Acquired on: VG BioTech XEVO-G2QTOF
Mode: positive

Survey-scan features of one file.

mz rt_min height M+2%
279.159 11.48 3.2e2 -
986.643 11.48 3.1e2 -
336.332 11.48 3.0e2 -
943.606 11.48 2.2e2 -
354.411 11.48 1.9e2 -
534.313 11.50 5.1e2 -
491.284 11.50 2.7e2 -
632.124 11.50 1.3e2 -
490.288 11.52 6.0e2 -
167.032 11.52 2.0e2 -
877.661 11.52 1.6e2 -
556.332 11.52 1.4e2 -
594.289 11.52 1.3e2 -
853.560 11.53 7.6e2 -
102.127 11.53 4.8e2 -
565.152 11.53 4.2e2 -
512.805 11.53 3.9e2 -
700.548 11.53 2.5e2 -
136.021 11.53 1.8e2 -
142.097 11.53 1.6e2 -
612.512 11.55 3.8e2 -
490.302 11.55 3.6e2 -
289.142 11.55 3.4e2 -
409.269 11.55 3.0e2 -
365.178 11.55 2.6e2 -
112.086 11.55 2.5e2 -
565.141 11.55 2.3e2 -
810.526 11.55 2.2e2 -
532.324 11.55 2.0e2 -
202.186 11.55 1.9e2 -
832.633 11.55 1.8e2 -
468.276 11.55 1.6e2 -
767.526 11.55 1.5e2 -
511.293 11.55 1.2e2 -
568.479 11.59 4.0e2 -
365.162 11.59 3.7e2 -
766.502 11.59 2.4e2 -
612.493 11.59 2.1e2 -
501.356 11.61 7.8e2 -
785.457 11.61 7.5e2 -
